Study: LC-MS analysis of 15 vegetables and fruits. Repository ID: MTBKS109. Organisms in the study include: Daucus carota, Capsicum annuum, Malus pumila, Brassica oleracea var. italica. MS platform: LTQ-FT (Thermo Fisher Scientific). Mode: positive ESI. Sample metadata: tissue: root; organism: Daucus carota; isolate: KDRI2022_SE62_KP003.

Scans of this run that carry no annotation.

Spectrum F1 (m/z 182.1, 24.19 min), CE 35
Product m/z, INTENSITY %
135.9, 24
164.9, 100

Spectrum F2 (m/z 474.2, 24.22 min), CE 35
Product m/z, INTENSITY %
145.1, 14
201.1, 14
214.0, 9
228.1, 17
252.7, 21
259.0, 10
287.3, 12
288.7, 26
293.9, 100
310.3, 11
311.7, 37
312.5, 17
325.1, 27
345.2, 10
373.7, 22
407.0, 18
427.0, 17
438.1, 14
439.3, 15
441.4, 29
455.7, 34
456.5, 74

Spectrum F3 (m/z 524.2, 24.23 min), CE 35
Product m/z, INTENSITY %
165.0, 10
182.0, 100

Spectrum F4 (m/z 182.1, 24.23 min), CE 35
Product m/z, INTENSITY %
136.0, 25
164.9, 100

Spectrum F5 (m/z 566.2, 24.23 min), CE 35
Product m/z, INTENSITY %
165.0, 14
182.0, 100
344.0, 3
403.4, 7

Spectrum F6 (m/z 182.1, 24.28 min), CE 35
Product m/z, INTENSITY %
136.0, 25
164.9, 100

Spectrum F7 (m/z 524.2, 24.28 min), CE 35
Product m/z, INTENSITY %
165.0, 16
182.0, 100

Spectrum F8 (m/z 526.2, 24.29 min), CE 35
Product m/z, INTENSITY %
164.9, 15
182.0, 100
183.0, 4

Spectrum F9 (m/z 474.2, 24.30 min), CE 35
Product m/z, INTENSITY %
163.0, 17
195.1, 23
199.0, 18
210.0, 21
216.9, 18
244.1, 15
246.0, 20
275.1, 20
288.0, 83
294.0, 55
311.6, 71
328.2, 24
332.3, 26
341.1, 21
358.9, 16
374.4, 18
439.0, 24
446.9, 18
456.1, 100
456.7, 29
457.3, 21
465.5, 22

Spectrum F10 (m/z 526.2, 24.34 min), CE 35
Product m/z, INTENSITY %
165.0, 11
182.0, 100

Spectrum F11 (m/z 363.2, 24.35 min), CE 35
Product m/z, INTENSITY %
136.1, 4
164.9, 8
182.0, 100
223.1, 3
345.0, 8

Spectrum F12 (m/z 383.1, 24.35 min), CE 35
Product m/z, INTENSITY %
156.0, 35
165.0, 18
182.0, 99
203.0, 18
221.0, 14
233.0, 44
234.9, 21
251.2, 22
251.9, 14
259.2, 14
262.0, 26
263.2, 16
265.0, 22
274.9, 23
292.8, 50
311.9, 20
319.3, 22
336.5, 18
365.0, 100
366.4, 16
373.8, 15
374.4, 23

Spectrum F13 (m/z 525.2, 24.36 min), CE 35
Product m/z, INTENSITY %
164.8, 18
165.9, 16
182.0, 100
183.0, 92
345.2, 11
363.3, 11
410.4, 4
427.2, 4
478.8, 3
516.9, 6

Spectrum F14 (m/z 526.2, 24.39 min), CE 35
Product m/z, INTENSITY %
164.9, 14
181.9, 100

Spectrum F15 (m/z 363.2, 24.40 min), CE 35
Product m/z, INTENSITY %
136.0, 4
165.1, 11
182.0, 100
317.1, 4
345.1, 5

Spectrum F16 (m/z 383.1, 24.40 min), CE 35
Product m/z, INTENSITY %
147.0, 12
154.8, 13
155.9, 62
157.1, 19
182.0, 91
185.0, 12
202.0, 12
220.9, 18
233.0, 31
251.0, 17
259.1, 15
263.1, 49
283.1, 19
293.0, 48
318.9, 42
323.0, 22
337.9, 23
347.3, 15
364.7, 94
365.3, 100
366.1, 25
369.0, 12

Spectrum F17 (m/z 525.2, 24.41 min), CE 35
Product m/z, INTENSITY %
165.0, 17
165.9, 12
182.0, 100
183.0, 89
343.6, 3
363.2, 4
407.1, 5
458.5, 6
505.2, 7

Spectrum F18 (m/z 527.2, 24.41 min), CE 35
Product m/z, INTENSITY %
164.9, 20
165.9, 20
181.9, 100
183.0, 76
184.0, 3
301.2, 4
347.3, 5
365.1, 13
408.6, 5
427.1, 5
484.4, 4
510.0, 4

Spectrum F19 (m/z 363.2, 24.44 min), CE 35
Product m/z, INTENSITY %
136.0, 4
165.0, 11
182.0, 100
345.1, 6

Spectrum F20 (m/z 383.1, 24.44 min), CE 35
Product m/z, INTENSITY %
155.9, 52
157.1, 18
181.9, 81
203.0, 12
226.3, 13
227.1, 19
232.9, 14
235.0, 12
245.2, 23
262.9, 46
264.1, 20
265.0, 30
293.0, 46
299.7, 14
319.1, 19
347.2, 20
348.2, 15
348.9, 24
364.6, 34
365.2, 100
366.1, 11
373.5, 42

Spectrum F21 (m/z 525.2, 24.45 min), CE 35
Product m/z, INTENSITY %
164.9, 17
165.9, 11
182.0, 100
183.1, 64
363.1, 7
507.1, 3

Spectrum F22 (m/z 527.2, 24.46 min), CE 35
Product m/z, INTENSITY %
165.0, 16
166.0, 12
182.0, 100
183.0, 72
185.0, 4
292.2, 3
345.9, 7
347.0, 10
365.1, 14
398.7, 3
490.9, 3
508.6, 3
509.3, 8

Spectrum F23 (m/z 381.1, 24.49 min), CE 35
Product m/z, INTENSITY %
129.0, 8
182.1, 6
200.9, 59
218.9, 44
243.1, 28
248.5, 25
249.1, 100
261.0, 20
263.1, 11
276.2, 10
280.1, 7
297.0, 18
317.1, 9
322.2, 7
335.1, 30
336.2, 9
345.1, 9
363.0, 51
367.1, 20
367.8, 6
371.7, 15
373.0, 13

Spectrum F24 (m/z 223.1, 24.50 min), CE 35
Product m/z, INTENSITY %
164.0, 5
176.9, 6
181.1, 4
194.9, 4
205.1, 14
207.0, 100
209.0, 12

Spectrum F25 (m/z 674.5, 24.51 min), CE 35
Product m/z, INTENSITY %
280.4, 14
298.1, 31
342.6, 14
364.6, 20
444.0, 26
458.2, 62
464.3, 34
468.2, 12
474.2, 50
482.3, 24
491.0, 28
494.3, 24
512.2, 21
551.2, 17
556.0, 15
569.2, 65
576.1, 16
601.0, 15
615.5, 69
656.1, 100

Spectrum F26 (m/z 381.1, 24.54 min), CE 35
Product m/z, INTENSITY %
170.8, 7
194.9, 9
200.9, 35
219.0, 48
242.0, 11
243.0, 10
249.1, 100
250.1, 8
261.0, 13
297.2, 8
327.5, 8
335.0, 32
337.0, 8
345.2, 9
360.7, 14
362.8, 35
363.4, 12
364.2, 8
365.5, 10
366.1, 9
371.8, 20
372.4, 7

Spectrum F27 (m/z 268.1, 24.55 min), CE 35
Product m/z, INTENSITY %
135.9, 100

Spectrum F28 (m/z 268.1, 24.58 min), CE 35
Product m/z, INTENSITY %
135.9, 100

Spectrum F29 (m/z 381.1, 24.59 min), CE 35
Product m/z, INTENSITY %
128.9, 7
200.9, 31
219.0, 34
243.2, 6
247.6, 4
248.9, 100
250.1, 20
260.8, 11
264.9, 4
280.8, 5
299.6, 4
317.2, 5
321.1, 8
324.0, 6
335.2, 14
336.0, 7
336.9, 9
353.0, 9
363.2, 40
371.7, 6
372.8, 6
374.5, 7

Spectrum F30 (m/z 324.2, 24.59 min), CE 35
Product m/z, INTENSITY %
268.1, 100

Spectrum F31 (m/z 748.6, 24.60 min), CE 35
Product m/z, INTENSITY %
405.2, 25
500.5, 24
517.1, 89
548.9, 15
549.9, 18
566.2, 12
566.9, 21
582.8, 22
586.2, 45
587.0, 30
600.1, 18
609.5, 64
626.3, 18
652.2, 64
695.0, 42
714.4, 28
730.2, 28
731.5, 100

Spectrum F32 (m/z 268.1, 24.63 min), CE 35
Product m/z, INTENSITY %
135.9, 100

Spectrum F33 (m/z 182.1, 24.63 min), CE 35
Product m/z, INTENSITY %
135.9, 24
164.9, 100

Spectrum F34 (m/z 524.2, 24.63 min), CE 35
Product m/z, INTENSITY %
164.9, 19
182.0, 100
361.8, 5

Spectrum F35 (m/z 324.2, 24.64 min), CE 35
Product m/z, INTENSITY %
212.0, 3
268.1, 100

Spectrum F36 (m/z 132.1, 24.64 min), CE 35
Product m/z, INTENSITY %
85.9, 100

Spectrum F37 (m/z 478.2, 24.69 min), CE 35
Product m/z, INTENSITY %
314.2, 6
332.1, 100
460.1, 6

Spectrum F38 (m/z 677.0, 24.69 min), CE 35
Product m/z, INTENSITY %
473.4, 24
474.9, 30
494.8, 89
497.2, 26
521.5, 67
525.1, 19
526.4, 48
529.2, 70
539.9, 100
544.2, 20
545.3, 38
547.9, 35
548.9, 78
558.1, 42
562.7, 46
579.0, 67
607.0, 30
614.0, 37
622.4, 49
623.4, 31
635.7, 39
658.4, 21

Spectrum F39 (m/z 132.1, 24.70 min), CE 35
Product m/z, INTENSITY %
85.8, 100

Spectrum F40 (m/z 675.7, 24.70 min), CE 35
Product m/z, INTENSITY %
317.2, 24
447.4, 26
453.9, 23
465.4, 35
466.7, 24
495.1, 38
513.1, 68
520.3, 35
537.5, 40
540.8, 33
543.7, 36
545.1, 24
555.3, 70
585.5, 93
604.1, 50
615.3, 25
617.1, 24
622.4, 47
629.2, 31
634.6, 37
657.0, 77
661.2, 100

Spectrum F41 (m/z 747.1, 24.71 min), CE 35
Product m/z, INTENSITY %
266.2, 17
359.1, 19
486.2, 34
493.0, 15
497.8, 28
508.0, 59
511.0, 33
578.5, 32
600.5, 25
611.4, 37
629.1, 17
656.1, 29
656.7, 35
668.0, 47
683.4, 20
700.8, 76
712.3, 18
729.1, 100
730.1, 53

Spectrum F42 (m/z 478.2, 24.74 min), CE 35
Product m/z, INTENSITY %
314.2, 7
332.1, 100
460.2, 5

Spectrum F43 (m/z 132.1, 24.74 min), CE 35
Product m/z, INTENSITY %
85.8, 100

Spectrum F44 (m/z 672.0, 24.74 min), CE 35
Product m/z, INTENSITY %
250.1, 44
266.0, 23
321.4, 26
388.0, 20
427.7, 39
470.4, 97
509.0, 38
511.1, 18
532.3, 100
533.1, 40
540.1, 26
540.9, 60
542.0, 63
553.9, 62
559.3, 20
573.9, 79
618.3, 39
627.1, 63
653.9, 34

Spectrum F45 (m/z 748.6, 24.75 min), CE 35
Product m/z, INTENSITY %
475.2, 90
481.0, 26
482.3, 28
534.2, 60
617.2, 34
657.9, 100
673.5, 33
720.8, 37
728.1, 15

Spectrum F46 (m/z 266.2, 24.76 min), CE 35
Product m/z, INTENSITY %
85.9, 5
131.9, 100
248.1, 11

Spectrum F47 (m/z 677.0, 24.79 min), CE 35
Product m/z, INTENSITY %
217.0, 28
352.0, 19
410.2, 21
447.1, 14
461.3, 9
463.2, 12
471.2, 14
479.2, 11
490.3, 37
514.2, 29
519.8, 19
539.3, 100
545.3, 29
559.6, 14
579.2, 12
599.4, 23
611.9, 18
612.5, 31
619.0, 22
640.3, 80
658.7, 48
659.4, 8

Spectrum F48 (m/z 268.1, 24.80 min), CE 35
Product m/z, INTENSITY %
135.9, 71
136.9, 100

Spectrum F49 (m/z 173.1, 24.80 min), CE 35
Product m/z, INTENSITY %
59.0, 4
114.9, 3
117.0, 5
127.0, 9
130.8, 23
131.9, 100
145.0, 11
149.9, 4
154.9, 36
163.8, 4

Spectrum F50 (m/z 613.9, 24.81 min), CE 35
Product m/z, INTENSITY %
244.2, 7
267.8, 9
269.3, 6
272.0, 9
355.1, 55
356.2, 6
407.4, 7
467.0, 4
482.3, 5
484.1, 100
485.3, 13
500.3, 7
511.8, 7
515.4, 6
529.0, 10
595.1, 17
597.4, 7
599.2, 10
605.6, 5

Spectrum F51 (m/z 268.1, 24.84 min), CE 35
Product m/z, INTENSITY %
135.9, 77
136.9, 100

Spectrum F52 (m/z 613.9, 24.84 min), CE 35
Product m/z, INTENSITY %
305.2, 6
307.4, 5
355.0, 53
356.2, 4
432.9, 5
451.4, 8
452.2, 6
466.3, 6
483.0, 5
484.1, 100
485.2, 31
548.1, 10
553.0, 4
565.5, 9
568.4, 5
595.2, 34

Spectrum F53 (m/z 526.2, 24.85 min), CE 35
Product m/z, INTENSITY %
241.2, 5
268.0, 19
300.1, 85
347.2, 24
354.6, 8
379.4, 13
391.7, 9
395.2, 56
398.3, 4
428.2, 5
433.8, 44
463.1, 4
480.4, 40
481.2, 19
490.7, 4
508.2, 100
517.1, 23

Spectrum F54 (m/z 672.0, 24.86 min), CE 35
Product m/z, INTENSITY %
235.2, 11
285.0, 20
311.4, 23
355.1, 14
404.2, 100
405.1, 43
426.2, 17
453.0, 15
471.2, 44
506.7, 30
523.2, 15
538.2, 30
539.5, 8
541.0, 12
557.3, 62
567.2, 40
580.4, 14
619.5, 8
626.4, 19
628.3, 14
652.8, 9

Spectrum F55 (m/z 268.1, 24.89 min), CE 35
Product m/z, INTENSITY %
135.9, 81
136.9, 100

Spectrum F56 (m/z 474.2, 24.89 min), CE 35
Product m/z, INTENSITY %
162.8, 12
230.1, 5
241.2, 5
242.2, 5
276.1, 4
284.9, 4
289.0, 22
294.0, 100
300.2, 5
306.8, 22
311.9, 84
322.1, 3
324.8, 26
327.9, 13
353.0, 5
390.3, 8
408.5, 7
414.4, 11
428.4, 6
456.3, 25
458.9, 4
468.0, 10

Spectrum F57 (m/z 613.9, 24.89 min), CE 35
Product m/z, INTENSITY %
247.0, 4
328.1, 7
345.9, 4
352.3, 4
355.1, 100
356.1, 11
484.2, 60
485.1, 11
497.2, 4
515.3, 4
552.1, 9
555.8, 9
568.0, 9
595.3, 27
596.2, 15

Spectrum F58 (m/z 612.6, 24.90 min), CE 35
Product m/z, INTENSITY %
222.2, 12
245.1, 33
323.2, 25
355.1, 87
390.1, 35
421.2, 11
464.0, 36
477.7, 91
480.3, 24
481.5, 24
482.3, 13
483.0, 73
484.3, 100
496.3, 14
508.3, 35
509.2, 23
532.4, 11
550.4, 37
571.5, 73
576.5, 21
593.5, 21
594.9, 32

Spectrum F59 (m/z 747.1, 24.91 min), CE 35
Product m/z, INTENSITY %
385.3, 45
446.3, 43
482.9, 20
609.1, 21
613.3, 100
617.6, 32
648.9, 27
651.1, 63
673.8, 78
684.1, 20
710.1, 27
711.1, 36
727.9, 79

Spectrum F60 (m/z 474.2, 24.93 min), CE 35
Product m/z, INTENSITY %
144.8, 8
180.9, 13
241.0, 9
246.1, 10
289.0, 19
293.8, 100
294.5, 15
296.2, 22
299.2, 17
311.3, 45
312.0, 86
322.0, 8
325.0, 31
359.1, 18
412.2, 14
438.5, 18
441.4, 38
445.6, 32
455.2, 24
456.1, 20
456.8, 15
465.8, 11

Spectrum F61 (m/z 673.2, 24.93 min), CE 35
Product m/z, INTENSITY %
405.8, 46
480.7, 28
481.4, 29
492.0, 19
542.3, 40
544.1, 8
613.4, 24
627.4, 23
629.1, 38
635.0, 14
654.7, 64
655.5, 100

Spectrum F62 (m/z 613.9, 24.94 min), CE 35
Product m/z, INTENSITY %
208.9, 7
271.2, 4
310.9, 3
331.8, 3
347.0, 13
355.2, 48
384.2, 3
410.1, 11
418.1, 7
463.2, 4
466.0, 10
484.2, 100
485.2, 15
498.4, 10
509.2, 3
516.0, 4
548.3, 4
553.4, 11
567.7, 4
594.9, 13
595.6, 14

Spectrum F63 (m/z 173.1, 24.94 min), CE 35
Product m/z, INTENSITY %
58.8, 5
114.8, 4
116.9, 10
126.8, 6
130.9, 22
131.9, 100
145.0, 14
149.8, 8
151.9, 4
154.9, 27
